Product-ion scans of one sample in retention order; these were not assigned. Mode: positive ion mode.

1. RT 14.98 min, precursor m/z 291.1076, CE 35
[129.0844, 100]

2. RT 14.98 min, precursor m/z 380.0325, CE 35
[311.9793, 100]

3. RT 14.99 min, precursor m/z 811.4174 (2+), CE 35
[666.1755, 17]
[680.2257, 45]
[681.0132, 16]
[722.9980, 16]
[728.0310, 8]
[736.7591, 100]
[737.4778, 35]
[788.3124, 17]
[789.1719, 4]
[793.6621, 8]
[802.0594, 4]
[995.5335, 5]
[1066.4709, 9]
[1164.5386, 11]
[1165.5721, 19]
[1166.5416, 5]
[1222.5645, 8]

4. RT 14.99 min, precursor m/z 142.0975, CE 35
[96.0503, 10]
[97.0489, 6]
[98.0684, 74]
[107.0670, 12]
[114.0923, 23]
[124.1382, 100]

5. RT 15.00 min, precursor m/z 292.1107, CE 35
[129.0762, 90]
[130.0946, 100]
[212.2295, 11]
[230.2898, 14]
[256.2072, 11]
[273.2617, 4]
[274.1876, 41]
[275.1116, 9]
[283.2747, 6]

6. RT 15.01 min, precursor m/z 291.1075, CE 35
[129.0661, 100]

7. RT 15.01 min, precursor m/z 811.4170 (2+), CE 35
[666.2078, 11]
[666.8951, 5]
[680.1735, 45]
[680.9767, 15]
[722.7921, 9]
[723.5750, 4]
[728.1333, 5]
[736.3376, 15]
[737.0314, 100]
[788.3260, 16]
[789.1314, 7]
[793.7637, 8]
[1065.4480, 5]
[1066.4525, 8]
[1164.5358, 8]
[1165.5073, 18]
[1166.5029, 6]
[1222.5604, 8]

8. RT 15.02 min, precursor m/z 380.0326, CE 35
[311.9683, 100]

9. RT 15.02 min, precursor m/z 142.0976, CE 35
[60.0409, 10]
[70.0136, 5]
[96.0782, 7]
[97.9592, 100]
[107.0882, 7]
[114.0166, 28]
[124.1471, 89]
[125.1450, 16]

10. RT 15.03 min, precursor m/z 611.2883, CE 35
[195.0668, 10]
[196.1393, 10]
[197.1388, 4]
[236.2393, 7]
[237.2466, 5]
[365.2211, 5]
[366.1629, 9]
[367.1680, 9]
[368.1607, 6]
[369.1866, 6]
[370.1320, 7]
[397.2487, 38]
[398.2581, 61]
[399.2828, 85]
[436.1705, 6]
[437.2221, 13]
[438.2045, 12]
[448.3538, 16]
[449.2372, 73]
[450.2133, 100]
[579.2927, 44]
[593.2957, 5]
[594.4461, 4]

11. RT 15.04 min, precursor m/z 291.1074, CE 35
[129.0361, 100]

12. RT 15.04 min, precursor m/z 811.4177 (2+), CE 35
[666.2001, 15]
[666.9143, 5]
[680.3641, 59]
[681.4891, 4]
[722.8431, 10]
[728.4177, 4]
[736.7903, 100]
[737.4661, 30]
[788.4973, 25]
[793.6667, 12]
[794.5601, 4]
[995.4744, 4]
[1065.5509, 4]
[1066.4868, 8]
[1164.5747, 8]
[1165.5255, 21]
[1166.5474, 7]
[1222.5686, 6]

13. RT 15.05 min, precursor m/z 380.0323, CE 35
[311.9173, 100]

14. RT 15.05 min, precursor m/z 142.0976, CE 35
[72.0996, 5]
[96.0472, 12]
[97.9804, 100]
[101.0403, 6]
[124.1328, 46]
[125.1129, 13]

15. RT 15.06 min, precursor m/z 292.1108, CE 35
[129.0184, 100]
[130.0336, 96]
[187.1717, 4]
[188.1771, 7]
[202.1660, 10]
[217.0021, 9]
[230.1914, 12]
[238.2363, 10]
[246.0126, 13]
[247.1177, 4]
[248.2891, 5]
[256.2412, 14]
[259.2319, 4]
[264.1879, 5]
[274.2183, 53]
[275.1008, 7]
[283.2444, 12]

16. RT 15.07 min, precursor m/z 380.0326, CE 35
[311.9854, 100]

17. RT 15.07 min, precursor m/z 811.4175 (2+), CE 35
[666.1891, 14]
[666.9570, 5]
[680.2747, 60]
[681.0493, 13]
[722.8218, 11]
[723.4565, 6]
[727.9966, 5]
[736.8030, 100]
[737.4505, 36]
[788.5674, 22]
[793.1744, 4]
[794.0778, 8]
[1066.4473, 8]
[1164.4989, 8]
[1165.5261, 20]
[1166.4941, 6]
[1222.5813, 8]

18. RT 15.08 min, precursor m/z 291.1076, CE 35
[129.0415, 100]
[255.1839, 7]
[273.1365, 7]

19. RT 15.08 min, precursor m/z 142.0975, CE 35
[96.0687, 8]
[98.0151, 100]
[100.1113, 6]
[100.9949, 5]
[114.0887, 18]
[124.1106, 28]
[125.0341, 6]

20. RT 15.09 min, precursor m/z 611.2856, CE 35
[195.1329, 13]
[196.1732, 8]
[197.1979, 7]
[236.1993, 7]
[237.2610, 6]
[365.2819, 7]
[366.1971, 5]
[367.2148, 11]
[368.2637, 7]
[369.2171, 8]
[370.1841, 7]
[397.2285, 35]
[398.2238, 61]
[399.2969, 100]
[436.2564, 7]
[437.2925, 8]
[438.2156, 12]
[448.1774, 21]
[449.2492, 74]
[450.3234, 96]
[579.2535, 51]
[593.1859, 6]
[594.2233, 5]

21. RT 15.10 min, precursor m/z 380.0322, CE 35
[311.9490, 100]

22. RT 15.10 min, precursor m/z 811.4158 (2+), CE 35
[666.5123, 15]
[679.9543, 17]
[680.5583, 42]
[722.8087, 13]
[723.5739, 5]
[728.0679, 7]
[736.4697, 20]
[737.0703, 100]
[788.5295, 28]
[793.5975, 12]
[995.4314, 5]
[1065.4399, 5]
[1066.5211, 8]
[1164.4829, 8]
[1165.4556, 17]
[1166.4709, 7]
[1222.5620, 5]

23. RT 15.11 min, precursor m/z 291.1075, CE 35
[129.1571, 100]
[237.1097, 5]
[245.1427, 6]
[273.0749, 24]

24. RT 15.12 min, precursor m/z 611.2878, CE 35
[195.0032, 12]
[196.0662, 9]
[236.1643, 5]
[237.2602, 6]
[365.1614, 4]
[366.3940, 9]
[367.1971, 12]
[368.1262, 6]
[369.0896, 6]
[370.0873, 11]
[397.2485, 30]
[398.2428, 57]
[399.2419, 76]
[436.3029, 4]
[437.2125, 6]
[438.1940, 15]
[448.2332, 24]
[449.2172, 50]
[450.3085, 100]
[579.3243, 40]
[593.2695, 4]
[594.3974, 6]

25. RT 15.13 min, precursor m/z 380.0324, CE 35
[311.9778, 100]

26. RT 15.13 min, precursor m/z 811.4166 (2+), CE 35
[666.4691, 10]
[679.8672, 10]
[680.4994, 44]
[722.9955, 13]
[736.9272, 100]
[788.2642, 12]
[788.9125, 7]
[793.6558, 7]
[802.1080, 5]
[1066.5083, 5]
[1164.5901, 8]
[1165.5638, 14]
[1166.4971, 5]
[1222.5107, 6]

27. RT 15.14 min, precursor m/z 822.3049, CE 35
[321.1230, 23]
[338.9731, 40]
[444.2496, 5]
[462.1832, 7]
[480.1022, 29]
[498.1406, 100]
[660.2011, 7]
[662.9661, 11]
[786.2589, 5]
[804.2544, 31]

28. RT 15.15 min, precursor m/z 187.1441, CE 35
[77.0131, 5]
[86.1021, 4]
[91.0993, 7]
[93.0805, 10]
[96.9661, 10]
[115.0064, 31]
[125.0414, 23]
[127.1405, 12]
[130.1427, 6]
[131.1576, 7]
[141.0031, 15]
[143.0418, 30]
[146.0336, 53]
[155.1318, 19]
[157.0133, 16]
[159.1265, 13]
[163.8393, 9]
[166.0685, 25]
[167.0610, 10]
[169.0533, 100]
[170.1337, 23]
[177.9214, 7]

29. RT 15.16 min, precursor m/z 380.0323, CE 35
[311.9346, 100]

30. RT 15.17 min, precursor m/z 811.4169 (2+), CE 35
[666.2094, 14]
[680.3577, 61]
[722.7528, 12]
[723.5173, 6]
[728.2038, 7]
[736.7465, 100]
[737.4841, 37]
[788.5067, 19]
[789.3455, 5]
[793.5322, 10]
[794.4925, 6]
[1065.5322, 6]
[1066.5183, 7]
[1164.5502, 8]
[1165.4998, 16]
[1166.5498, 6]
[1221.7791, 5]
[1222.5570, 8]

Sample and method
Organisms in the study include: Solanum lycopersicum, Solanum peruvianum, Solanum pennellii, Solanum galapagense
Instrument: LTQ-FT (Thermo Fisher Scientific)
Sample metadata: tissue: fruit; organism: Solanum lycopersicum; cultivar: Furikoma
Data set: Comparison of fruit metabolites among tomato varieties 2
